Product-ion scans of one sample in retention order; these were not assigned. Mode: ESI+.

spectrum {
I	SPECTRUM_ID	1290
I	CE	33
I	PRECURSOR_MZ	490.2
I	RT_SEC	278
Peak: 473.3, Intensity: 100
}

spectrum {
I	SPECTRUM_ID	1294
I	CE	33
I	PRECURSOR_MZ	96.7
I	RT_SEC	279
Peak: 97.0, Intensity: 71
Peak: 95.8, Intensity: 100
}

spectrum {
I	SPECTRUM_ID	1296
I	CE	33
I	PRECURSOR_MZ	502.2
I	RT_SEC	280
Peak: 484.2, Intensity: 24
Peak: 449.5, Intensity: 46
Peak: 448.9, Intensity: 6
Peak: 431.4, Intensity: 17
Peak: 413.3, Intensity: 6
Peak: 287.2, Intensity: 100
Peak: 269.3, Intensity: 80
Peak: 259.3, Intensity: 14
Peak: 213.2, Intensity: 6
Peak: 203.2, Intensity: 6
}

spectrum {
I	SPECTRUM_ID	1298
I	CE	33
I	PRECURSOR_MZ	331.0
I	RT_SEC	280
Peak: 314.1, Intensity: 43
Peak: 313.2, Intensity: 100
Peak: 312.3, Intensity: 84
Peak: 299.4, Intensity: 17
Peak: 298.3, Intensity: 21
Peak: 294.4, Intensity: 10
Peak: 285.2, Intensity: 12
Peak: 284.1, Intensity: 19
Peak: 257.2, Intensity: 8
Peak: 122.0, Intensity: 9
}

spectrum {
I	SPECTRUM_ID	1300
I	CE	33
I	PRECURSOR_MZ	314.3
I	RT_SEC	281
Peak: 282.1, Intensity: 2
Peak: 194.2, Intensity: 4
Peak: 193.1, Intensity: 40
Peak: 192.1, Intensity: 100
Peak: 191.1, Intensity: 5
Peak: 135.0, Intensity: 58
Peak: 134.1, Intensity: 38
Peak: 133.0, Intensity: 6
}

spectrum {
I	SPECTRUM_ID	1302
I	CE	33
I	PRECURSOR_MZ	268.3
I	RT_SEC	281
Peak: 265.3, Intensity: 44
Peak: 264.2, Intensity: 39
Peak: 253.2, Intensity: 62
Peak: 252.1, Intensity: 96
Peak: 251.2, Intensity: 100
Peak: 250.3, Intensity: 77
Peak: 249.1, Intensity: 60
Peak: 241.3, Intensity: 27
Peak: 240.3, Intensity: 28
Peak: 226.2, Intensity: 24
}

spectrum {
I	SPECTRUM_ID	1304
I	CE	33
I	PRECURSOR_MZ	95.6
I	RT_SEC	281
Peak: 95.9, Intensity: 100
Peak: 66.9, Intensity: 1
}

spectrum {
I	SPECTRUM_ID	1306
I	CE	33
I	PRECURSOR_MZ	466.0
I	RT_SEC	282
Peak: 448.2, Intensity: 17
Peak: 447.3, Intensity: 11
Peak: 295.1, Intensity: 100
Peak: 288.3, Intensity: 10
Peak: 287.1, Intensity: 25
Peak: 269.3, Intensity: 7
Peak: 258.8, Intensity: 78
Peak: 240.9, Intensity: 13
Peak: 222.9, Intensity: 8
Peak: 137.1, Intensity: 14
}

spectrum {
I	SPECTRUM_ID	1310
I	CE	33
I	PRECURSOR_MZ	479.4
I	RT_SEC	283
Peak: 424.2, Intensity: 14
Peak: 423.3, Intensity: 80
Peak: 318.2, Intensity: 13
Peak: 317.2, Intensity: 86
Peak: 299.2, Intensity: 39
Peak: 276.3, Intensity: 10
Peak: 275.2, Intensity: 100
Peak: 261.1, Intensity: 18
Peak: 257.0, Intensity: 6
Peak: 244.9, Intensity: 9
}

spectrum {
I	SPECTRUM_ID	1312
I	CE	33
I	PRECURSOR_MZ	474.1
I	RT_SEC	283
Peak: 295.0, Intensity: 100
Peak: 277.2, Intensity: 58
Peak: 149.0, Intensity: 6
}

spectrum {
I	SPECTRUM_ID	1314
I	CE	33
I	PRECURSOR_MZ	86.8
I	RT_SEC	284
Peak: 86.9, Intensity: 100
Peak: 68.9, Intensity: 2
Peak: 56.9, Intensity: 1
}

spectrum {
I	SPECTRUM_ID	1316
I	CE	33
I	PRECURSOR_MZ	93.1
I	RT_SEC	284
Peak: 92.9, Intensity: 100
Peak: 80.7, Intensity: 1
Peak: 74.9, Intensity: 2
Peak: 60.8, Intensity: 33
}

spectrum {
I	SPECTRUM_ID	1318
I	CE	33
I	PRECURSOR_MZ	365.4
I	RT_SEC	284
Peak: 348.4, Intensity: 16
Peak: 347.3, Intensity: 52
Peak: 346.3, Intensity: 29
Peak: 334.3, Intensity: 25
Peak: 333.3, Intensity: 100
Peak: 329.2, Intensity: 12
Peak: 318.5, Intensity: 12
Peak: 306.2, Intensity: 36
Peak: 295.4, Intensity: 32
Peak: 290.3, Intensity: 24
}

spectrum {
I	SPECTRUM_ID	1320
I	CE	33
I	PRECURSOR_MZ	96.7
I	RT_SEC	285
Peak: 96.8, Intensity: 100
Peak: 68.0, Intensity: 1
}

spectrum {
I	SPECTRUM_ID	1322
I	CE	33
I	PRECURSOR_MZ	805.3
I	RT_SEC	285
Peak: 773.6, Intensity: 88
Peak: 773.0, Intensity: 18
Peak: 771.5, Intensity: 3
Peak: 643.4, Intensity: 100
Peak: 641.4, Intensity: 2
Peak: 611.5, Intensity: 74
Peak: 490.5, Intensity: 2
Peak: 325.2, Intensity: 2
}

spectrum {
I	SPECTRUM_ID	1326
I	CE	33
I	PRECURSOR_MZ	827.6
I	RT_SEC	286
Peak: 796.5, Intensity: 40
Peak: 795.5, Intensity: 100
Peak: 794.4, Intensity: 4
Peak: 541.4, Intensity: 4
}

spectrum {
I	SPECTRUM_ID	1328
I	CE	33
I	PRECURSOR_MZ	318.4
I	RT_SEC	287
Peak: 300.4, Intensity: 11
Peak: 257.4, Intensity: 17
Peak: 256.3, Intensity: 100
}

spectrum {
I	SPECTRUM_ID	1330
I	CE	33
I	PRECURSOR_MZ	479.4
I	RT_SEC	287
Peak: 424.3, Intensity: 7
Peak: 423.2, Intensity: 45
Peak: 359.3, Intensity: 13
Peak: 318.3, Intensity: 15
Peak: 317.2, Intensity: 87
Peak: 276.3, Intensity: 11
Peak: 275.2, Intensity: 100
Peak: 261.2, Intensity: 6
Peak: 257.1, Intensity: 42
Peak: 245.2, Intensity: 25
}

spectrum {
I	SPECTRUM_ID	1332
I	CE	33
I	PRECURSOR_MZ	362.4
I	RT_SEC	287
Peak: 345.5, Intensity: 3
Peak: 344.4, Intensity: 10
Peak: 301.4, Intensity: 21
Peak: 300.4, Intensity: 100
Peak: 257.4, Intensity: 6
Peak: 256.3, Intensity: 39
}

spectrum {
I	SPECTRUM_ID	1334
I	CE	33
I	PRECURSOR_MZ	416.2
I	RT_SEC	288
Peak: 398.0, Intensity: 100
Peak: 381.3, Intensity: 17
Peak: 380.5, Intensity: 3
Peak: 219.1, Intensity: 47
Peak: 203.1, Intensity: 13
Peak: 201.0, Intensity: 47
Peak: 173.2, Intensity: 5
Peak: 159.1, Intensity: 8
Peak: 119.0, Intensity: 9
}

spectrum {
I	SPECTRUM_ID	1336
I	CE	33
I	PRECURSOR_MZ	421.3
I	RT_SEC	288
Peak: 404.3, Intensity: 42
Peak: 403.4, Intensity: 100
Peak: 402.2, Intensity: 27
Peak: 387.2, Intensity: 22
Peak: 386.4, Intensity: 28
Peak: 385.1, Intensity: 32
Peak: 209.2, Intensity: 23
Peak: 203.0, Intensity: 26
Peak: 191.2, Intensity: 23
Peak: 185.1, Intensity: 24
}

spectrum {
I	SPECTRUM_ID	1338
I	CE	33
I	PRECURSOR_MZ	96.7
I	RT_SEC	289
Peak: 97.0, Intensity: 62
Peak: 95.9, Intensity: 100
}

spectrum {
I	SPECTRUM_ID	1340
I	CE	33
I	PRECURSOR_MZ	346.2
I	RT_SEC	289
Peak: 311.2, Intensity: 41
Peak: 310.4, Intensity: 4
Peak: 293.2, Intensity: 70
Peak: 275.3, Intensity: 60
Peak: 257.2, Intensity: 4
Peak: 235.2, Intensity: 4
Peak: 213.0, Intensity: 100
Peak: 195.0, Intensity: 15
Peak: 173.0, Intensity: 26
Peak: 155.2, Intensity: 7
}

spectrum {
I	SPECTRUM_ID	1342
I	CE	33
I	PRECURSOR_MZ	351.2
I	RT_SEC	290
Peak: 334.4, Intensity: 13
Peak: 333.3, Intensity: 100
Peak: 315.2, Intensity: 12
Peak: 282.2, Intensity: 8
Peak: 281.2, Intensity: 48
Peak: 263.2, Intensity: 4
Peak: 253.2, Intensity: 13
Peak: 236.1, Intensity: 3
Peak: 235.1, Intensity: 37
Peak: 195.0, Intensity: 6
}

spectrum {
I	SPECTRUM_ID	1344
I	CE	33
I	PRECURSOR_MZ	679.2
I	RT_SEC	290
Peak: 661.6, Intensity: 13
Peak: 643.6, Intensity: 6
Peak: 517.6, Intensity: 13
Peak: 516.5, Intensity: 9
Peak: 515.5, Intensity: 14
Peak: 514.4, Intensity: 18
Peak: 385.3, Intensity: 7
Peak: 351.4, Intensity: 100
Peak: 333.4, Intensity: 11
Peak: 315.2, Intensity: 8
}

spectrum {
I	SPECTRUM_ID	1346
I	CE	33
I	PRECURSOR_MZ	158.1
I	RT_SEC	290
Peak: 158.2, Intensity: 100
Peak: 140.0, Intensity: 2
Peak: 138.9, Intensity: 4
Peak: 125.0, Intensity: 2
Peak: 115.9, Intensity: 4
Peak: 103.0, Intensity: 2
Peak: 102.0, Intensity: 73
Peak: 90.8, Intensity: 3
Peak: 56.9, Intensity: 2
}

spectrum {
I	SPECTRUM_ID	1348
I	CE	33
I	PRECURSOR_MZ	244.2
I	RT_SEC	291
Peak: 226.2, Intensity: 100
}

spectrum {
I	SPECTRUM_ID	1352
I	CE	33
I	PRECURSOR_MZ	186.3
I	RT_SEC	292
Peak: 169.0, Intensity: 28
Peak: 168.1, Intensity: 12
Peak: 167.0, Intensity: 19
Peak: 157.0, Intensity: 5
Peak: 154.0, Intensity: 5
Peak: 109.9, Intensity: 6
Peak: 98.9, Intensity: 11
Peak: 85.0, Intensity: 63
Peak: 70.8, Intensity: 100
Peak: 56.9, Intensity: 66
}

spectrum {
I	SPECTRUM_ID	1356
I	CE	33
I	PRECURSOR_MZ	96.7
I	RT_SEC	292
Peak: 96.9, Intensity: 60
Peak: 95.8, Intensity: 100
}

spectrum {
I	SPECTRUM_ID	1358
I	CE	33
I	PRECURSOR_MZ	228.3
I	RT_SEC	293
Peak: 212.2, Intensity: 4
Peak: 211.2, Intensity: 74
Peak: 210.3, Intensity: 57
Peak: 194.1, Intensity: 6
Peak: 193.1, Intensity: 100
Peak: 176.2, Intensity: 3
Peak: 175.2, Intensity: 60
Peak: 109.1, Intensity: 4
Peak: 97.0, Intensity: 4
Peak: 94.9, Intensity: 4
}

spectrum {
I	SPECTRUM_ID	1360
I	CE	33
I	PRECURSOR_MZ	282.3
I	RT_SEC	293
Peak: 251.2, Intensity: 12
Peak: 250.2, Intensity: 100
}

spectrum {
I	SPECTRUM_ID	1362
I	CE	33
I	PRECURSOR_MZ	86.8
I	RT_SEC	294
Peak: 86.9, Intensity: 100
Peak: 68.9, Intensity: 1
}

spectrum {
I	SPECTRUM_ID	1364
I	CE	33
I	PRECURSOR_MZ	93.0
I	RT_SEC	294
Peak: 92.9, Intensity: 100
Peak: 75.0, Intensity: 3
Peak: 60.8, Intensity: 59
}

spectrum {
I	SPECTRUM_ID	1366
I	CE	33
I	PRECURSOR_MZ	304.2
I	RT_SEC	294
Peak: 286.6, Intensity: 39
Peak: 285.1, Intensity: 63
Peak: 267.3, Intensity: 13
Peak: 257.1, Intensity: 5
Peak: 245.2, Intensity: 5
Peak: 213.3, Intensity: 6
Peak: 212.2, Intensity: 100
Peak: 199.1, Intensity: 6
Peak: 121.8, Intensity: 14
Peak: 90.9, Intensity: 8
}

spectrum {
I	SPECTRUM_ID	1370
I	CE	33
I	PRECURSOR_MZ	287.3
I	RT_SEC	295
Peak: 270.4, Intensity: 100
Peak: 269.3, Intensity: 87
Peak: 268.3, Intensity: 23
Peak: 244.4, Intensity: 6
Peak: 229.1, Intensity: 17
Peak: 227.2, Intensity: 6
Peak: 213.3, Intensity: 8
Peak: 105.9, Intensity: 10
Peak: 101.9, Intensity: 6
Peak: 87.8, Intensity: 7
}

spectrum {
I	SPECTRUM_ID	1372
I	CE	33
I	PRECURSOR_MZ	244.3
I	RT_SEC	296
Peak: 227.3, Intensity: 21
Peak: 226.2, Intensity: 100
}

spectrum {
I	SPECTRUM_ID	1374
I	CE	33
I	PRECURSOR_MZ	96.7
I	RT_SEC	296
Peak: 96.8, Intensity: 100
Peak: 68.9, Intensity: 1
}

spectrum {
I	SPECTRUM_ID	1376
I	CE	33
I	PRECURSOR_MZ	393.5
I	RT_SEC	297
Peak: 362.4, Intensity: 19
Peak: 361.5, Intensity: 100
}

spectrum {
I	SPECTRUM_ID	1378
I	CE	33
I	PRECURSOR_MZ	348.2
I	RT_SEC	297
Peak: 313.0, Intensity: 14
Peak: 295.3, Intensity: 21
Peak: 212.9, Intensity: 100
Peak: 195.2, Intensity: 14
Peak: 172.9, Intensity: 8
Peak: 155.1, Intensity: 3
}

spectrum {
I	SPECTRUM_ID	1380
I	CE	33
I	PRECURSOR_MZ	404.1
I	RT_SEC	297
Peak: 387.2, Intensity: 100
Peak: 369.3, Intensity: 2
Peak: 281.1, Intensity: 2
}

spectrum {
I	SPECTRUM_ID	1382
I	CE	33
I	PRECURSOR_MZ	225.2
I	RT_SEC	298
Peak: 207.1, Intensity: 4
Peak: 143.0, Intensity: 7
Peak: 101.0, Intensity: 4
Peak: 100.0, Intensity: 100
Peak: 82.9, Intensity: 3
}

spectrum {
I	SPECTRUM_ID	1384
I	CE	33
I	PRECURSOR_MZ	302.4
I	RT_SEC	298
Peak: 285.4, Intensity: 21
Peak: 284.4, Intensity: 100
Peak: 258.5, Intensity: 5
Peak: 106.0, Intensity: 10
Peak: 102.0, Intensity: 6
Peak: 88.0, Intensity: 3
}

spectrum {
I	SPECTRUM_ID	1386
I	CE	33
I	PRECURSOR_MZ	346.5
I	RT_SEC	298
Peak: 329.5, Intensity: 3
Peak: 328.5, Intensity: 11
Peak: 285.3, Intensity: 21
Peak: 284.3, Intensity: 100
}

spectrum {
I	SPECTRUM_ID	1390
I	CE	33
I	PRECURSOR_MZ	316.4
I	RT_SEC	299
Peak: 299.4, Intensity: 14
Peak: 298.3, Intensity: 49
Peak: 272.5, Intensity: 2
Peak: 135.0, Intensity: 5
Peak: 107.0, Intensity: 4
Peak: 106.0, Intensity: 100
Peak: 102.0, Intensity: 2
}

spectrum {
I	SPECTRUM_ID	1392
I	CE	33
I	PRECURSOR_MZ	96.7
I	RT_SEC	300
Peak: 96.9, Intensity: 51
Peak: 95.9, Intensity: 100
}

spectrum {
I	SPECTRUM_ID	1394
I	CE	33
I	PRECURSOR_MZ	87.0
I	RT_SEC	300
Peak: 86.8, Intensity: 100
Peak: 69.1, Intensity: 1
}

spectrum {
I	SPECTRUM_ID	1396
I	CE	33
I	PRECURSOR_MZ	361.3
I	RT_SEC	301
Peak: 344.3, Intensity: 15
Peak: 343.3, Intensity: 55
Peak: 342.6, Intensity: 16
Peak: 325.4, Intensity: 3
Peak: 315.2, Intensity: 3
Peak: 299.5, Intensity: 13
Peak: 298.5, Intensity: 45
Peak: 220.2, Intensity: 10
Peak: 219.1, Intensity: 100
}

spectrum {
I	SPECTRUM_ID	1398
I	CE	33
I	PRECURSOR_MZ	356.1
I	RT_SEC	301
Peak: 338.1, Intensity: 56
Peak: 337.3, Intensity: 10
Peak: 321.4, Intensity: 20
Peak: 303.4, Intensity: 12
Peak: 285.1, Intensity: 4
Peak: 267.1, Intensity: 4
Peak: 197.1, Intensity: 100
Peak: 195.1, Intensity: 11
Peak: 179.1, Intensity: 4
Peak: 161.2, Intensity: 6
}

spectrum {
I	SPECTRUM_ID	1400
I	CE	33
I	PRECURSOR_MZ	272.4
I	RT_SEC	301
Peak: 255.3, Intensity: 21
Peak: 254.3, Intensity: 100
}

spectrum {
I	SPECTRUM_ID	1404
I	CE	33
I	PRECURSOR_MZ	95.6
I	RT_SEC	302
Peak: 95.8, Intensity: 100
Peak: 82.9, Intensity: 1
}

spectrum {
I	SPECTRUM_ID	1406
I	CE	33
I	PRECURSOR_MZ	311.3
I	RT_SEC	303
Peak: 293.0, Intensity: 100
Peak: 255.0, Intensity: 48
Peak: 237.1, Intensity: 29
}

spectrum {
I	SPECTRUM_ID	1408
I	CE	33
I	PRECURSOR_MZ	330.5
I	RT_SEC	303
Peak: 313.5, Intensity: 25
Peak: 312.4, Intensity: 100
Peak: 295.4, Intensity: 2
Peak: 294.2, Intensity: 13
Peak: 286.4, Intensity: 6
Peak: 276.3, Intensity: 2
Peak: 268.4, Intensity: 2
Peak: 105.9, Intensity: 6
Peak: 102.1, Intensity: 3
}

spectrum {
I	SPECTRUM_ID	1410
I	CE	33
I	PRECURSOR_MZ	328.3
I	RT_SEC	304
Peak: 293.1, Intensity: 100
Peak: 275.3, Intensity: 29
}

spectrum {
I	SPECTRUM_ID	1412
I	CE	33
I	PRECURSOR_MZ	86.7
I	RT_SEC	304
Peak: 86.8, Intensity: 100
Peak: 69.0, Intensity: 1
}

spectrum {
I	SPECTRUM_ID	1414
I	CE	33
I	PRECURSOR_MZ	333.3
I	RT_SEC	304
Peak: 316.2, Intensity: 18
Peak: 315.3, Intensity: 100
Peak: 314.4, Intensity: 12
Peak: 301.1, Intensity: 5
Peak: 284.4, Intensity: 3
Peak: 277.2, Intensity: 4
Peak: 264.2, Intensity: 14
Peak: 263.2, Intensity: 93
Peak: 206.1, Intensity: 4
Peak: 194.2, Intensity: 3
}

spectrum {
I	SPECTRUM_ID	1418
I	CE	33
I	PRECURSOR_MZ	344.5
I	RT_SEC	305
Peak: 327.3, Intensity: 9
Peak: 326.5, Intensity: 7
Peak: 325.5, Intensity: 2
Peak: 284.3, Intensity: 18
Peak: 283.3, Intensity: 100
Peak: 106.0, Intensity: 3
}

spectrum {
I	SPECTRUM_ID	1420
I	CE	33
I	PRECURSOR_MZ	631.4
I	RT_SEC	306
Peak: 470.4, Intensity: 20
Peak: 469.5, Intensity: 100
Peak: 381.3, Intensity: 4
}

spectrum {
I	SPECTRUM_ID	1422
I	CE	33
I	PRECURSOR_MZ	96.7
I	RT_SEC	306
Peak: 96.9, Intensity: 46
Peak: 95.8, Intensity: 100
}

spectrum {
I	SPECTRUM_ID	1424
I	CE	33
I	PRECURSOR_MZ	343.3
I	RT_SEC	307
Peak: 326.3, Intensity: 23
Peak: 325.3, Intensity: 100
Peak: 324.4, Intensity: 7
Peak: 284.3, Intensity: 6
Peak: 283.2, Intensity: 9
Peak: 259.2, Intensity: 13
Peak: 245.1, Intensity: 10
Peak: 221.4, Intensity: 6
Peak: 220.2, Intensity: 7
Peak: 189.0, Intensity: 28
}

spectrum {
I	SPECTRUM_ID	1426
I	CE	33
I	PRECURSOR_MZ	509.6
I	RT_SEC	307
Peak: 492.5, Intensity: 7
Peak: 491.5, Intensity: 20
Peak: 389.4, Intensity: 4
Peak: 384.2, Intensity: 17
Peak: 383.3, Intensity: 100
Peak: 347.3, Intensity: 11
Peak: 341.3, Intensity: 3
Peak: 329.3, Intensity: 3
}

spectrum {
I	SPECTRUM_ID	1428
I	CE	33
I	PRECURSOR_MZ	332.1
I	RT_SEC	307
Peak: 314.9, Intensity: 100
Peak: 148.9, Intensity: 12
}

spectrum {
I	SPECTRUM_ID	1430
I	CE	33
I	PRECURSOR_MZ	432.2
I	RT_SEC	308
Peak: 415.3, Intensity: 100
Peak: 397.3, Intensity: 2
}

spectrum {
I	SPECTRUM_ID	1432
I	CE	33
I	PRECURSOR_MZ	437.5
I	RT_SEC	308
Peak: 420.2, Intensity: 4
Peak: 419.3, Intensity: 11
Peak: 418.5, Intensity: 5
Peak: 408.3, Intensity: 3
Peak: 407.3, Intensity: 11
Peak: 377.3, Intensity: 4
Peak: 304.4, Intensity: 12
Peak: 303.3, Intensity: 100
Peak: 259.2, Intensity: 3
Peak: 209.3, Intensity: 3
}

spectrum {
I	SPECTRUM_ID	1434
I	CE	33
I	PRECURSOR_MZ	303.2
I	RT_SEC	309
Peak: 285.3, Intensity: 100
Peak: 267.3, Intensity: 21
Peak: 257.3, Intensity: 15
Peak: 245.4, Intensity: 11
Peak: 243.3, Intensity: 9
Peak: 229.1, Intensity: 6
Peak: 227.1, Intensity: 17
Peak: 181.2, Intensity: 6
Peak: 163.1, Intensity: 11
Peak: 161.1, Intensity: 7
}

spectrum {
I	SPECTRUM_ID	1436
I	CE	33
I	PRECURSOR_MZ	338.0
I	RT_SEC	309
Peak: 322.9, Intensity: 14
Peak: 321.3, Intensity: 42
Peak: 320.1, Intensity: 27
Peak: 319.3, Intensity: 100
Peak: 305.1, Intensity: 32
Peak: 303.4, Intensity: 28
Peak: 301.4, Intensity: 38
Peak: 292.3, Intensity: 18
Peak: 291.4, Intensity: 24
Peak: 279.2, Intensity: 18
}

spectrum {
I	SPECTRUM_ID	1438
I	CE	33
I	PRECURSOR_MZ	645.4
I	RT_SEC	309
Peak: 484.4, Intensity: 21
Peak: 483.3, Intensity: 100
Peak: 395.4, Intensity: 3
Peak: 381.2, Intensity: 3
}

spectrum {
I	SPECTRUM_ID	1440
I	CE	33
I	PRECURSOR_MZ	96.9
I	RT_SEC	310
Peak: 96.9, Intensity: 43
Peak: 95.8, Intensity: 100
}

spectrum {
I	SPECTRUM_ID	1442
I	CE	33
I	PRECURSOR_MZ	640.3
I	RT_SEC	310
Peak: 478.4, Intensity: 3
Peak: 443.0, Intensity: 100
Peak: 354.9, Intensity: 7
Peak: 340.9, Intensity: 10
Peak: 253.1, Intensity: 6
Peak: 239.0, Intensity: 3
}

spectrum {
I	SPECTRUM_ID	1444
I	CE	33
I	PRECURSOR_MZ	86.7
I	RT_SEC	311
Peak: 86.9, Intensity: 100
Peak: 85.9, Intensity: 13
}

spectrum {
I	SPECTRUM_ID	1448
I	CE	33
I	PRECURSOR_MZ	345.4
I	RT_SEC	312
Peak: 328.3, Intensity: 41
Peak: 327.2, Intensity: 100
Peak: 326.3, Intensity: 23
Peak: 314.6, Intensity: 6
Peak: 309.4, Intensity: 13
Peak: 304.4, Intensity: 6
Peak: 303.5, Intensity: 9
Peak: 284.4, Intensity: 14
Peak: 247.3, Intensity: 11
Peak: 217.3, Intensity: 9
}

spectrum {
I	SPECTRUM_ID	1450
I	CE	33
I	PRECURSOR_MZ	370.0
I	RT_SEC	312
Peak: 338.3, Intensity: 9
Peak: 337.5, Intensity: 5
Peak: 334.5, Intensity: 3
Peak: 331.4, Intensity: 3
Peak: 321.1, Intensity: 7
Peak: 303.2, Intensity: 100
Peak: 285.3, Intensity: 5
Peak: 197.0, Intensity: 40
Peak: 195.1, Intensity: 6
Peak: 161.0, Intensity: 6
}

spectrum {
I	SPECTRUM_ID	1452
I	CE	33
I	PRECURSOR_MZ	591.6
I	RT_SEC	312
Peak: 574.7, Intensity: 5
Peak: 554.7, Intensity: 6
Peak: 545.3, Intensity: 11
Peak: 522.9, Intensity: 8
Peak: 505.4, Intensity: 6
Peak: 461.3, Intensity: 6
Peak: 429.5, Intensity: 81
Peak: 428.6, Intensity: 100
Peak: 205.1, Intensity: 5
Peak: 165.0, Intensity: 8
}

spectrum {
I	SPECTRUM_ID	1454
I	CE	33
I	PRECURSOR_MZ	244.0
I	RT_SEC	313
Peak: 227.1, Intensity: 9
Peak: 226.1, Intensity: 32
Peak: 225.1, Intensity: 35
Peak: 211.1, Intensity: 5
Peak: 209.2, Intensity: 8
Peak: 208.0, Intensity: 13
Peak: 207.3, Intensity: 4
Peak: 198.2, Intensity: 4
Peak: 191.1, Intensity: 100
Peak: 153.1, Intensity: 19
}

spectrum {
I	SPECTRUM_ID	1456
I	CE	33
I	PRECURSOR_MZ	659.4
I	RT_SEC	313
Peak: 557.5, Intensity: 2
Peak: 498.6, Intensity: 20
Peak: 497.4, Intensity: 100
Peak: 395.4, Intensity: 6
}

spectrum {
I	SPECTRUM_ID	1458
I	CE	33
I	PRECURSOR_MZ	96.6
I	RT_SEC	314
Peak: 96.9, Intensity: 32
Peak: 95.8, Intensity: 100
}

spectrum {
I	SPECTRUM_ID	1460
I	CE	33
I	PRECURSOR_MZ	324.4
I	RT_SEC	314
Peak: 306.3, Intensity: 100
Peak: 305.3, Intensity: 31
Peak: 288.4, Intensity: 20
Peak: 287.4, Intensity: 20
Peak: 286.4, Intensity: 7
Peak: 280.4, Intensity: 8
Peak: 244.3, Intensity: 6
Peak: 221.3, Intensity: 10
Peak: 113.0, Intensity: 8
Peak: 99.9, Intensity: 25
}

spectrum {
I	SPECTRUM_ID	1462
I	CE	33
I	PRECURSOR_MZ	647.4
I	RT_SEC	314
Peak: 325.5, Intensity: 3
Peak: 324.3, Intensity: 100
Peak: 323.2, Intensity: 29
Peak: 306.5, Intensity: 3
}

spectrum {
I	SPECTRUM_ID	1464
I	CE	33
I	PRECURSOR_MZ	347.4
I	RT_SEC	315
Peak: 332.1, Intensity: 26
Peak: 329.5, Intensity: 79
Peak: 328.7, Intensity: 100
Peak: 314.9, Intensity: 12
Peak: 300.2, Intensity: 19
Peak: 297.4, Intensity: 15
Peak: 287.3, Intensity: 16
Peak: 261.6, Intensity: 12
Peak: 223.4, Intensity: 32
Peak: 221.4, Intensity: 13
}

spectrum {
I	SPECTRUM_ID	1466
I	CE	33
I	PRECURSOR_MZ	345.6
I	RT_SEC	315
Peak: 328.5, Intensity: 5
Peak: 327.3, Intensity: 10
Peak: 326.5, Intensity: 7
Peak: 298.9, Intensity: 4
Peak: 261.3, Intensity: 6
Peak: 242.2, Intensity: 8
Peak: 241.3, Intensity: 100
Peak: 240.3, Intensity: 35
Peak: 188.2, Intensity: 2
Peak: 163.4, Intensity: 5
}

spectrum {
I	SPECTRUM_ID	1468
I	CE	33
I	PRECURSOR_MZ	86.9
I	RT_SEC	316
Peak: 86.9, Intensity: 100
Peak: 85.9, Intensity: 7
}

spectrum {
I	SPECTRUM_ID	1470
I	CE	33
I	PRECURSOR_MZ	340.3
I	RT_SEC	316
Peak: 322.1, Intensity: 100
Peak: 305.3, Intensity: 7
Peak: 304.4, Intensity: 18
Peak: 287.2, Intensity: 73
Peak: 269.3, Intensity: 14
Peak: 261.2, Intensity: 41
Peak: 243.3, Intensity: 19
Peak: 229.3, Intensity: 6
Peak: 203.2, Intensity: 12
Peak: 177.3, Intensity: 6
}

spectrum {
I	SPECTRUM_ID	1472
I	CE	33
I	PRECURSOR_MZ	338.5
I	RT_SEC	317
Peak: 322.5, Intensity: 13
Peak: 321.4, Intensity: 100
Peak: 304.3, Intensity: 13
Peak: 303.3, Intensity: 75
Peak: 282.4, Intensity: 6
Peak: 268.2, Intensity: 6
Peak: 254.4, Intensity: 7
Peak: 240.2, Intensity: 7
Peak: 226.2, Intensity: 7
Peak: 149.1, Intensity: 6
}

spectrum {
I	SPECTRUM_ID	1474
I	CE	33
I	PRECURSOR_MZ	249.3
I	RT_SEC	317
Peak: 194.1, Intensity: 13
Peak: 193.0, Intensity: 100
Peak: 137.0, Intensity: 3
}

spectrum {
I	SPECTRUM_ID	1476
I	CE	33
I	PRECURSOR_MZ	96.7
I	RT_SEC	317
Peak: 96.9, Intensity: 25
Peak: 95.8, Intensity: 100
}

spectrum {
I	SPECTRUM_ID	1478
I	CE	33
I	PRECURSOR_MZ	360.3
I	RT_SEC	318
Peak: 343.0, Intensity: 100
Peak: 341.8, Intensity: 6
Peak: 163.0, Intensity: 14
}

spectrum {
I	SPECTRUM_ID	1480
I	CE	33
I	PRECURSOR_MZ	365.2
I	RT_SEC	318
Peak: 347.2, Intensity: 6
Peak: 346.4, Intensity: 3
Peak: 333.4, Intensity: 4
Peak: 332.4, Intensity: 3
Peak: 320.3, Intensity: 2
Peak: 319.3, Intensity: 6
Peak: 315.2, Intensity: 2
Peak: 244.1, Intensity: 14
Peak: 243.1, Intensity: 100
}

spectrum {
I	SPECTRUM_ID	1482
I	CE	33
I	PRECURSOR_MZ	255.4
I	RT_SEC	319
Peak: 156.0, Intensity: 12
Peak: 131.0, Intensity: 7
Peak: 130.1, Intensity: 100
}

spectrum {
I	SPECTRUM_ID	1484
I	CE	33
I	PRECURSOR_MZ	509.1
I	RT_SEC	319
Peak: 255.3, Intensity: 100
}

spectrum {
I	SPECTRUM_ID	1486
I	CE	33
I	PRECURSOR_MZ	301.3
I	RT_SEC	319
Peak: 283.2, Intensity: 4
Peak: 256.3, Intensity: 3
Peak: 255.4, Intensity: 8
Peak: 246.1, Intensity: 12
Peak: 245.1, Intensity: 100
Peak: 171.0, Intensity: 4
}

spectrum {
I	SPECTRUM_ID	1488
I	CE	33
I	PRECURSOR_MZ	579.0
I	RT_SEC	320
Peak: 510.5, Intensity: 2
Peak: 509.4, Intensity: 5
Peak: 301.2, Intensity: 100
}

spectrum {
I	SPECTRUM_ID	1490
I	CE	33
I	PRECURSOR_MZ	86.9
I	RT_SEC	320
Peak: 86.8, Intensity: 100
Peak: 68.9, Intensity: 1
Peak: 54.9, Intensity: 1
}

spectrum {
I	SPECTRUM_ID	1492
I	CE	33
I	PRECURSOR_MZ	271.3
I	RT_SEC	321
Peak: 229.2, Intensity: 37
Peak: 215.1, Intensity: 100
Peak: 201.2, Intensity: 59
Peak: 189.2, Intensity: 21
Peak: 187.1, Intensity: 39
Peak: 175.1, Intensity: 34
Peak: 173.1, Intensity: 29
Peak: 163.1, Intensity: 24
Peak: 161.0, Intensity: 32
Peak: 147.1, Intensity: 35
}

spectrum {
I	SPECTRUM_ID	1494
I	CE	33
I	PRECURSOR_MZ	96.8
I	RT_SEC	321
Peak: 96.9, Intensity: 100
Peak: 55.0, Intensity: 1
}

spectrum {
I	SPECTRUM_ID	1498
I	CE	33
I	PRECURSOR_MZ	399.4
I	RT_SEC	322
Peak: 300.3, Intensity: 7
Peak: 299.3, Intensity: 100
Peak: 199.2, Intensity: 28
}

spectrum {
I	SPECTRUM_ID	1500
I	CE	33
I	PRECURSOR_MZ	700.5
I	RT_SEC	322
Peak: 683.5, Intensity: 74
Peak: 682.8, Intensity: 17
Peak: 681.6, Intensity: 21
Peak: 539.5, Intensity: 11
Peak: 538.5, Intensity: 12
Peak: 537.4, Intensity: 43
Peak: 429.2, Intensity: 24
Peak: 361.4, Intensity: 42
Peak: 357.4, Intensity: 13
Peak: 277.2, Intensity: 100
}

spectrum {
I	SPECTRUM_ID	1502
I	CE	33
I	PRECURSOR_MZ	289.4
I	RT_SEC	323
Peak: 271.2, Intensity: 100
Peak: 245.3, Intensity: 6
Peak: 231.3, Intensity: 14
Peak: 229.1, Intensity: 3
Peak: 215.3, Intensity: 5
Peak: 201.2, Intensity: 3
Peak: 187.2, Intensity: 3
Peak: 161.2, Intensity: 3
Peak: 135.0, Intensity: 4
Peak: 133.1, Intensity: 3
}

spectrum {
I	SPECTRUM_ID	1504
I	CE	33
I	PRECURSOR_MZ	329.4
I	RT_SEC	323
Peak: 312.5, Intensity: 44
Peak: 311.3, Intensity: 100
Peak: 310.3, Intensity: 33
Peak: 297.0, Intensity: 33
Peak: 261.1, Intensity: 10
Peak: 253.0, Intensity: 10
Peak: 229.3, Intensity: 10
Peak: 219.0, Intensity: 10
Peak: 217.1, Intensity: 9
Peak: 215.9, Intensity: 11
}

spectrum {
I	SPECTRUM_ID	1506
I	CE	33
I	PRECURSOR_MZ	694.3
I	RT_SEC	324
Peak: 677.5, Intensity: 8
Peak: 663.7, Intensity: 100
Peak: 661.8, Intensity: 7
Peak: 593.6, Intensity: 11
Peak: 499.5, Intensity: 16
Peak: 497.4, Intensity: 18
Peak: 483.5, Intensity: 16
Peak: 469.3, Intensity: 17
Peak: 467.5, Intensity: 22
Peak: 353.5, Intensity: 7
}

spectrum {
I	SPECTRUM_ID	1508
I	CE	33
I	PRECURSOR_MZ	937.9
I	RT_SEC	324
Peak: 776.7, Intensity: 5
Peak: 775.7, Intensity: 11
Peak: 682.6, Intensity: 28
Peak: 681.6, Intensity: 100
Peak: 660.6, Intensity: 21
Peak: 659.6, Intensity: 89
Peak: 519.6, Intensity: 6
Peak: 497.4, Intensity: 6
Peak: 405.2, Intensity: 3
Peak: 347.3, Intensity: 2
}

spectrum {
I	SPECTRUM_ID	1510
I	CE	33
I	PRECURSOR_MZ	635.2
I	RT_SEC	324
Peak: 618.8, Intensity: 19
Peak: 617.7, Intensity: 78
Peak: 616.6, Intensity: 100
Peak: 599.7, Intensity: 21
Peak: 598.6, Intensity: 12
Peak: 339.4, Intensity: 8
Peak: 337.4, Intensity: 5
Peak: 336.4, Intensity: 7
Peak: 335.5, Intensity: 15
Peak: 329.5, Intensity: 37
}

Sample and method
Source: Nicotiana tabacum
Sample: strain: White Burley; material: leaf; method: LC-MS positive ion mode, Thermo LTQ
Study: M-CMV infected Nicotiana tabacum
Repository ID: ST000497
